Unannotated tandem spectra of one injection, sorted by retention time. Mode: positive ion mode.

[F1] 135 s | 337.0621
337.0628(1000)
317.0562(255)
204.0249(248)
279.0565(151)
203.0772(136)
132.0036(126)
289.0616(99)
267.0461(78)
215.0876(75)
233.0516(70)
247.0671(68)
221.0879(64)
175.0461(57)
265.0651(54)
138.0530(51)
178.0094(41)
197.0772(41)
311.0367(38)
146.0194(35)
164.0296(34)
62.9822(33)
261.0473(29)
318.0591(29)
280.0611(23)
231.0559(23)
182.0437(22)
290.0633(22)
160.0348(22)
288.8692(21)
103.9422(19)
313.6944(19)
217.0568(18)
280.7589(17)
142.8163(16)
195.9611(16)
115.1539(16)

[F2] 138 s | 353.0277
353.0266(1000)
317.0569(375)
309.0379(207)
96.9576(136)
265.0478(131)
267.0461(116)
311.0362(107)
183.9900(106)
167.9947(100)
186.0056(72)
165.9791(69)
305.3173(67)
293.0254(58)
153.9786(58)
308.9015(54)
239.0695(52)
249.0368(51)
66.8807(50)
336.7207(50)
141.8145(49)
241.9400(46)
51.9828(44)

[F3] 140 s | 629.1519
337.0626(1000)
315.0803(152)
338.0660(110)
160.0609(78)
293.0984(68)
204.0252(62)
203.0774(39)
279.0560(28)
132.0660(25)
337.0837(22)

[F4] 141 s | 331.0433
287.0553(1000)
243.0655(743)
225.0549(643)
331.0459(491)
305.0659(404)
56.9653(336)
269.0446(317)
199.0761(286)
261.0760(159)
125.1078(127)
288.0589(124)
164.0232(114)
181.0652(113)
217.0861(104)
310.0717(85)
201.0556(79)
244.0687(73)
266.0815(72)
142.0179(71)
231.0654(68)
251.0341(62)
172.0284(53)
306.0692(51)
144.0335(50)
156.0333(48)
146.0128(47)
162.0437(47)
328.0819(47)
213.0551(47)
200.0236(46)
160.0281(44)
226.0583(44)
146.0490(43)
197.0601(42)
245.0445(41)
128.0022(40)

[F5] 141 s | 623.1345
331.0453(1000)
287.0554(382)
243.0659(155)
332.0494(146)
269.0454(104)
305.0663(103)
225.0547(94)
349.0568(65)
271.8064(43)
461.9501(42)
214.9369(41)
338.0993(36)
217.8686(36)
111.9279(34)
118.9864(34)
72.9850(31)
56.9599(30)

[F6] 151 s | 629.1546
337.0626(1000)
315.0806(169)
338.0659(114)
204.0250(80)
160.0607(62)
293.0982(38)
279.0559(27)
203.0776(27)
247.0667(22)

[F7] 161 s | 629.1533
337.0624(1000)
315.0801(182)
338.0656(139)
204.0250(49)
91.8914(42)
160.0610(32)
279.0569(32)
293.0984(27)
247.0668(27)
217.0562(23)
221.0875(22)

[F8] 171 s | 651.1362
315.0803(1000)
359.0449(192)
316.0834(115)
269.0494(47)
190.0862(36)
182.0427(35)
145.1871(34)
199.9152(33)
360.0488(33)
372.6909(29)
76.9001(28)
53.0299(25)

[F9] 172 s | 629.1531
337.0625(1000)
315.0801(168)
338.0665(108)
160.0604(55)
204.0247(45)
279.0573(43)
293.0981(25)

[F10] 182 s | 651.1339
315.0803(1000)
359.0465(190)
316.0833(101)
298.9409(46)
400.3654(42)
489.8768(40)
97.0697(39)
501.0363(38)
252.1194(36)
173.9926(33)
83.0225(28)
56.9010(25)

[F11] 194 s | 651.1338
315.0803(1000)
359.0451(300)
316.0836(105)
269.0492(48)
360.0466(44)
486.3957(36)
496.6933(36)
363.8381(35)
475.0509(34)
347.8493(33)
183.9029(30)
76.0275(27)
62.0602(25)
59.9319(24)

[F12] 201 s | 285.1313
285.1311(1000)
91.8922(218)
244.0278(78)
267.2566(77)
245.7965(76)
88.9108(68)
98.9975(61)
73.0651(59)

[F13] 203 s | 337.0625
337.0625(1000)
204.0248(216)
132.0036(145)
279.0565(119)
203.0773(115)
175.0459(77)
138.0531(72)
317.0569(61)
247.0669(59)
221.0876(47)
146.0194(42)
233.0514(37)
217.0558(36)
178.0091(35)
160.0352(23)
62.9822(22)
164.0298(19)
265.0655(19)
189.0617(16)
215.0875(16)
318.0609(15)
289.0614(15)
206.2630(14)
52.9209(10)
54.0402(10)

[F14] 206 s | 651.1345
315.0801(1000)
359.0449(358)
316.0839(107)
360.0480(63)
562.8480(47)
578.0544(42)
620.7985(42)
237.2682(41)
182.0427(34)
453.8737(34)
542.5236(34)
330.8331(34)
269.0490(32)
301.0378(32)
307.8742(32)
256.0630(30)
69.8906(30)
69.0351(29)

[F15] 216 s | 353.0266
353.0262(1000)
251.0095(212)
265.0474(173)
134.9985(160)
96.9576(159)
317.0567(154)
167.9954(122)
183.9901(113)
165.9793(111)
309.0375(84)
180.8887(77)
101.9362(75)
204.9460(75)
293.1145(74)
224.8553(74)
149.8698(73)
130.0354(65)
58.0656(59)

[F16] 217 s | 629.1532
337.0622(1000)
315.0800(195)
338.0660(126)
160.0609(55)
204.0252(48)
279.0565(34)
203.0780(34)
240.0081(25)
221.0877(24)
217.0561(22)
282.3399(21)
90.9263(20)

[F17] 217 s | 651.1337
315.0802(1000)
359.0450(424)
316.0828(111)
269.0486(57)
133.0862(36)
287.0604(33)
347.1516(29)

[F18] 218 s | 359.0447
359.0454(1000)
269.0486(478)
199.9912(146)
287.0591(136)
301.0383(134)
204.0246(118)
62.9822(87)
257.0486(77)
132.0036(55)
138.0532(48)
134.0193(46)
81.9337(45)
139.0235(39)
77.0791(37)
136.8374(35)
118.1589(35)
64.0009(32)

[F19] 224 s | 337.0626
337.0626(1000)
204.0248(283)
132.0037(171)
279.0564(166)
203.0773(130)
247.0670(95)
175.0457(83)
233.0514(65)
138.0529(64)
178.0092(58)
217.0563(54)
221.0879(54)
317.0568(47)
146.0194(45)
265.0648(35)
261.0464(34)
164.0297(34)
160.0345(30)
62.9822(28)
182.0432(26)
205.0280(25)
221.0509(16)
103.9847(16)
237.9337(14)
80.9481(13)
91.8908(13)
105.1104(13)
72.0811(12)
60.0031(11)
90.9423(11)

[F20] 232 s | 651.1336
315.0803(1000)
353.0273(364)
359.0443(331)
316.0829(64)
265.0474(47)
269.0497(47)
337.0631(47)
354.0325(45)
580.1948(42)
584.7355(42)
257.0737(41)
392.6568(38)
134.0572(33)
155.0269(32)
215.9192(31)
179.8265(31)
50.9797(24)

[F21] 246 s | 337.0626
337.0623(1000)
204.0247(238)
279.0568(157)
132.0035(122)
203.0773(106)
175.0458(86)
247.0671(59)
221.0878(58)
233.0513(47)
178.0092(47)
217.0563(42)
146.0192(41)
138.0531(38)
317.0568(38)
261.0464(24)
265.0640(24)
62.9821(22)
151.9595(16)
142.9403(15)
201.8485(15)
253.0391(15)
145.1267(15)
318.8176(14)
136.1560(14)

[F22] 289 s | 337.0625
337.0624(1000)
204.0249(269)
279.0564(177)
132.0036(168)
203.0770(131)
247.0668(80)
175.0458(66)
138.0529(61)
178.0089(60)
221.0876(56)
164.0298(54)
146.0191(54)
62.9822(52)
217.0563(49)
80.9481(40)
261.0459(32)
280.0594(31)
233.0512(31)
90.9770(27)
205.0280(26)
160.0348(26)
184.9824(26)
230.8882(25)
76.0961(20)
92.0861(19)
60.0479(18)
51.0363(17)

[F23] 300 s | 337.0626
337.0627(1000)
204.0248(266)
279.0570(168)
203.0773(134)
132.0036(123)
80.9481(79)
221.0878(74)
138.0532(58)
175.0463(53)
247.0672(51)
233.0509(38)
91.8922(37)
90.9768(35)
146.0197(29)
94.0453(27)
112.0656(27)
217.0561(27)
99.0443(26)
91.8896(26)
62.9822(25)
152.0701(25)

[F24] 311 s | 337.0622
337.0626(1000)
101.0600(262)
204.0249(170)
132.0037(137)
279.0570(105)
217.0562(87)
138.0531(85)
203.0772(82)
221.0876(81)
80.9480(76)
175.0458(61)
90.9768(51)
233.0512(51)
247.0665(39)
146.0193(39)
82.9451(37)
91.8925(32)
130.9801(31)
91.8902(31)
215.1206(30)
164.0289(27)
201.8650(27)
76.0334(26)
50.9428(21)

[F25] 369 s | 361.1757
90.9767(1000)
158.9642(407)
361.1751(180)
80.9481(129)
226.9520(107)
302.0192(60)
91.8912(49)
317.0034(42)
97.0650(41)
112.0995(33)
168.0889(28)
319.0846(27)
341.0097(27)
145.0592(25)
107.1003(24)
111.0803(23)

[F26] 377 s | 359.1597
359.1601(1000)
90.9766(153)
323.0202(145)
91.8902(108)
269.0501(103)
88.0758(98)
301.0398(91)
106.0864(83)
214.0390(82)
302.8015(81)
158.8066(79)
233.9856(74)
185.0185(70)
178.1074(69)
96.9814(69)
86.0409(65)
180.7967(65)
161.1473(64)
50.9035(52)

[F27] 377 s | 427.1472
359.1596(1000)
360.1635(165)
90.9768(136)
91.8910(63)
400.1877(59)
80.9482(56)
163.9234(54)
138.8953(50)
178.9311(50)
51.9665(37)

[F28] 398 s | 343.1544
163.0756(1000)
105.0338(640)
164.0792(113)
112.0997(107)
80.9481(73)
90.9768(70)
300.0249(46)
106.0371(46)
91.8919(32)
82.9450(23)

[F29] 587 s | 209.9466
84.9599(1000)
146.0302(553)
143.9971(281)
168.0771(250)
80.9481(224)
145.0005(212)
102.9705(211)
86.9640(126)
85.9633(126)
86.9560(126)
120.9814(122)
125.9866(119)
144.9829(96)
117.9597(92)
118.0351(80)
64.0162(77)
169.0461(77)
164.0406(72)
126.9901(71)
192.1028(66)
145.9931(60)
88.9527(59)
151.0392(59)
146.0013(56)
135.9706(56)
58.0656(49)
147.0312(49)
128.0197(48)
104.9664(42)
147.9897(40)
151.1121(37)
91.8912(37)
147.0257(36)
136.0458(34)
145.9830(32)
126.9724(31)

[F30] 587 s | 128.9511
87.0042(1000)
113.9640(428)
96.0094(159)
86.0065(75)
77.9989(64)
88.9527(48)
110.0203(44)
112.9670(42)
98.0137(40)
111.9685(33)

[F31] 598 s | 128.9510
87.0042(1000)
113.9640(430)
96.0094(184)
77.9989(69)
86.0066(67)
88.9527(67)
110.0203(48)
97.0078(43)
87.0555(36)
111.9686(31)
112.9670(24)
100.0245(23)

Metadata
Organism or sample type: Rattus norvegicus
Instrument: Q Exactive
Sex: female
Time: baseline
Project: Nicotine Feeding Response Metabolomics
Keywords: nicotine, untargetted metabolomics
